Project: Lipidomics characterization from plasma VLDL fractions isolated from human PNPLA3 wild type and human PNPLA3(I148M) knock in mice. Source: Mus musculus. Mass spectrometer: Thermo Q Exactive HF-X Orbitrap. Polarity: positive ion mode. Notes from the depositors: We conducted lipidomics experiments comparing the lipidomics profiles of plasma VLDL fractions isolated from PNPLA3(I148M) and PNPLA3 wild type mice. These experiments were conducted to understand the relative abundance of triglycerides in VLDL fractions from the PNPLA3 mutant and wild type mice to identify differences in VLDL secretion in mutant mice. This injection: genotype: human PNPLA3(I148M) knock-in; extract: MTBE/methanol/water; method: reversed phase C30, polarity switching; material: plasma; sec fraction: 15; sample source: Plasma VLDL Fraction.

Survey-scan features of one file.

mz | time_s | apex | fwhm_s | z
228.1457 | 789 | 1.4e5 | 20 | -
295.2240 | 789 | 1.4e5 | 13 | -
302.2337 | 789 | 1.4e5 | 104 | -
791.5681 | 789 | 3.8e5 | 11 | -
891.6528 | 789 | 2.5e5 | 5 | -
761.6815 | 789 | 2.5e5 | 13 | -
747.5627 | 789 | 2.0e5 | 10 | -
875.7576 | 789 | 1.9e5 | 11 | -
396.2838 | 789 | 1.8e5 | 11 | -
860.7630 | 789 | 1.5e5 | 11 | -
797.6488 | 790 | 2.9e5 | 9 | -
268.1022 | 790 | 1.9e5 | 12 | -
269.1607 | 790 | 1.8e5 | 131 | -
211.0926 | 790 | 1.7e5 | 71 | -
213.1710 | 790 | 1.6e5 | 53 | -
203.1504 | 790 | 1.5e5 | 71 | -
224.9498 | 791 | 3.6e5 | 4 | -
1141.4061 | 791 | 2.8e5 | 5 | -
753.2417 | 791 | 2.7e5 | 7 | 2
301.4881 | 791 | 1.6e5 | 6 | -
430.3638 | 791 | 1.5e5 | 9 | -
214.0498 | 791 | 1.5e5 | 4 | -
323.1454 | 791 | 1.3e5 | 21 | -
381.1495 | 791 | 1.3e5 | 38 | -
765.6072 | 792 | 3.9e5 | 10 | -
786.6845 | 792 | 3.0e5 | 13 | -
454.3133 | 792 | 2.4e5 | 10 | -
517.2566 | 792 | 2.0e5 | 48 | -
775.6957 | 792 | 1.5e5 | 14 | -
240.1528 | 792 | 1.5e5 | 12 | -
223.0699 | 793 | 3.1e5 | 21 | -
859.7613 | 793 | 2.4e5 | 8 | -
512.3013 | 793 | 1.6e5 | 42 | -
440.3853 | 793 | 1.4e5 | 5 | -
759.6724 | 794 | 3.2e5 | 13 | -
770.6904 | 794 | 2.5e5 | 17 | -
735.6380 | 794 | 2.4e5 | 10 | -
215.1754 | 794 | 1.7e5 | 8 | -
313.1620 | 794 | 1.4e5 | 55 | -
307.2489 | 794 | 1.2e5 | 11 | -
725.6886 | 795 | 3.5e5 | 14 | -
745.6937 | 795 | 2.5e5 | 10 | -
808.5865 | 795 | 2.3e5 | 10 | -
408.3319 | 795 | 1.7e5 | 19 | -
716.5524 | 795 | 1.7e5 | 262 | -
337.1602 | 795 | 1.3e5 | 7 | -
266.1475 | 795 | 1.2e5 | 69 | -
546.2858 | 795 | 1.2e5 | 58 | -
256.0868 | 795 | 1.1e5 | 12 | -
776.5594 | 795 | 1.0e5 | 8 | -
672.5260 | 796 | 2.3e5 | 262 | -
338.2175 | 796 | 1.9e5 | 18 | -
802.4991 | 796 | 1.7e5 | 6 | -
790.5894 | 796 | 1.5e5 | 235 | -
429.3187 | 796 | 1.5e5 | 11 | -
833.5701 | 796 | 1.3e5 | 5 | -
760.6679 | 797 | 3.3e5 | 28 | -
739.7040 | 797 | 1.6e5 | 4 | -
323.1826 | 797 | 1.4e5 | 122 | -
291.2535 | 797 | 1.4e5 | 6 | -
241.0957 | 797 | 1.4e5 | 17 | -
373.1833 | 797 | 1.2e5 | 12 | -
311.1442 | 797 | 1.2e5 | 9 | -
217.1198 | 797 | 1.1e5 | 8 | -
689.6437 | 797 | 1.9e5 | 16 | -
323.2190 | 797 | 1.7e5 | 359 | -
227.1005 | 797 | 1.3e5 | 13 | -
496.3851 | 797 | 1.1e5 | 62 | -
227.2117 | 797 | 1.1e5 | 7 | -
466.4053 | 798 | 1.7e5 | 23 | -
275.2775 | 798 | 1.2e5 | 28 | -
744.6741 | 799 | 2.2e5 | 20 | -
230.1751 | 799 | 1.1e5 | 13 | -
266.1386 | 799 | 1.1e5 | 24 | -
536.6134 | 800 | 1.8e5 | 8 | -
810.5995 | 800 | 1.5e5 | 6 | -
258.1561 | 800 | 1.4e5 | 58 | -
313.1167 | 800 | 1.4e5 | 67 | -
228.1456 | 800 | 1.4e5 | 30 | -
330.0313 | 800 | 1.2e5 | 74 | -
713.6559 | 801 | 1.9e5 | 18 | 1
204.1239 | 801 | 9.4e4 | 10 | -
283.1874 | 802 | 1.8e5 | 415 | -
244.1405 | 802 | 1.4e5 | 73 | -
239.0802 | 802 | 1.2e5 | 31 | -
240.1808 | 802 | 1.2e5 | 82 | -
229.1047 | 802 | 1.1e5 | 65 | -
341.1570 | 803 | 1.4e5 | 5 | -
494.4763 | 803 | 1.3e5 | 53 | -
279.1573 | 803 | 1.2e5 | 10 | -
306.0313 | 803 | 9.9e4 | 39 | -
682.5413 | 804 | 2.5e5 | 6 | -
263.1866 | 804 | 1.0e5 | 17 | -
295.2243 | 805 | 1.2e5 | 38 | -
240.1705 | 805 | 1.1e5 | 9 | -
329.0291 | 805 | 1.1e5 | 11 | -
381.3404 | 806 | 1.4e5 | 130 | -
487.3609 | 806 | 1.0e5 | 13 | -
668.6179 | 807 | 2.2e5 | 15 | -
393.3340 | 807 | 1.3e5 | 22 | -
673.5295 | 807 | 1.0e5 | 8 | -
747.5671 | 807 | 9.8e4 | 6 | -
407.3345 | 807 | 9.7e4 | 8 | -
242.0348 | 808 | 2.1e5 | 41 | -
256.0869 | 808 | 1.8e5 | 11 | -
277.2020 | 808 | 1.1e5 | 15 | -
214.0500 | 808 | 9.9e4 | 7 | -
733.5490 | 809 | 2.4e5 | 8 | -
710.5609 | 809 | 2.0e5 | 7 | -
429.3188 | 809 | 1.1e5 | 4 | -
294.2278 | 809 | 1.1e5 | 20 | -
211.1442 | 809 | 1.0e5 | 13 | -
665.6002 | 810 | 1.4e5 | 20 | -
421.3521 | 810 | 1.3e5 | 63 | -
246.1205 | 810 | 1.2e5 | 16 | -
568.5670 | 810 | 1.2e5 | 14 | -
327.2017 | 810 | 1.0e5 | 11 | -
570.5474 | 810 | 9.6e4 | 5 | -
315.1225 | 811 | 1.6e5 | 210 | -
796.5854 | 811 | 1.3e5 | 7 | -
268.1021 | 811 | 1.2e5 | 8 | -
242.1610 | 811 | 1.0e5 | 8 | -
208.1333 | 811 | 1.0e5 | 9 | -
365.1926 | 811 | 9.8e4 | 15 | -
224.1586 | 812 | 9.7e4 | 8 | -
307.1879 | 812 | 9.7e4 | 11 | -
293.1969 | 813 | 1.0e5 | 20 | -
344.0471 | 813 | 1.3e5 | 90 | -
323.1455 | 814 | 1.4e5 | 64 | -
240.1898 | 815 | 1.3e5 | 15 | -
542.4269 | 816 | 1.4e5 | 16 | -
214.1802 | 816 | 1.3e5 | 78 | -
364.3055 | 816 | 1.2e5 | 20 | -
240.1705 | 817 | 9.5e4 | 4 | -
780.6357 | 818 | 2.8e5 | 16 | -
218.1081 | 819 | 1.1e5 | 24 | -
205.0749 | 819 | 1.1e5 | 12 | -
689.6438 | 819 | 1.0e5 | 8 | -
337.1981 | 819 | 9.5e4 | 10 | -
219.0859 | 820 | 1.1e5 | 27 | -
230.1752 | 820 | 9.4e4 | 11 | -
321.2038 | 821 | 9.4e4 | 5 | -
781.6386 | 821 | 1.7e5 | 15 | -
704.5218 | 821 | 1.5e5 | 14 | -
235.1915 | 821 | 1.0e5 | 9 | -
772.5858 | 822 | 2.1e5 | 13 | 1
277.2020 | 822 | 1.1e5 | 16 | -
242.1611 | 822 | 9.4e4 | 7 | -
393.3388 | 823 | 2.7e5 | 7 | -
212.1758 | 824 | 9.7e4 | 9 | -
541.4510 | 825 | 1.4e5 | 208 | -
339.3735 | 825 | 1.1e5 | 12 | -
430.3643 | 825 | 9.4e4 | 7 | -
768.5911 | 825 | 9.4e4 | 9 | -
295.2128 | 826 | 1.3e5 | 71 | -
340.3323 | 826 | 1.1e5 | 34 | -
263.1867 | 826 | 1.1e5 | 11 | -
264.1811 | 826 | 1.1e5 | 4 | -
211.1440 | 826 | 1.0e5 | 8 | -
801.7203 | 827 | 2.0e5 | 13 | 1
476.3068 | 827 | 1.0e5 | 54 | -
682.4877 | 828 | 1.0e5 | 27 | -
730.6854 | 828 | 3.1e5 | 16 | 1
405.1256 | 828 | 1.8e5 | 152 | -
629.5035 | 828 | 1.1e5 | 51 | -
233.1536 | 829 | 1.4e5 | 84 | -
282.1174 | 829 | 1.1e5 | 7 | -
437.1929 | 829 | 9.6e4 | 12 | -
335.2553 | 830 | 1.0e5 | 8 | -
294.2278 | 830 | 1.0e5 | 19 | -
673.5295 | 830 | 1.0e5 | 5 | -
715.6671 | 831 | 4.3e5 | 16 | 1
276.1190 | 831 | 2.7e5 | 441 | -
443.1831 | 831 | 1.6e5 | 74 | -
658.5414 | 831 | 1.4e5 | 5 | -
335.2191 | 831 | 1.0e5 | 25 | -
693.6873 | 832 | 3.9e5 | 15 | -
240.1706 | 832 | 1.1e5 | 57 | -
261.2424 | 832 | 9.9e4 | 10 | -
408.3323 | 833 | 1.1e5 | 44 | -
262.1131 | 834 | 1.9e5 | 380 | -
331.2091 | 834 | 1.2e5 | 36 | -
211.1440 | 834 | 1.1e5 | 6 | -
694.6909 | 835 | 1.7e5 | 15 | -
254.1694 | 836 | 9.5e4 | 7 | -
216.1595 | 837 | 9.6e4 | 27 | -
341.2298 | 837 | 9.5e4 | 17 | -
499.4041 | 837 | 9.5e4 | 11 | -
518.5147 | 838 | 1.5e5 | 27 | -
275.1467 | 838 | 1.1e5 | 15 | -
281.1600 | 838 | 1.0e5 | 14 | -
337.1379 | 839 | 1.3e5 | 71 | -
364.3055 | 839 | 1.2e5 | 31 | -
245.1362 | 839 | 1.2e5 | 34 | -
293.2087 | 839 | 1.1e5 | 27 | -
738.5889 | 839 | 1.0e5 | 4 | -
229.1913 | 839 | 9.7e4 | 12 | -
216.1457 | 840 | 1.3e5 | 61 | -
430.3644 | 840 | 1.2e5 | 48 | -
691.5991 | 840 | 1.2e5 | 8 | -
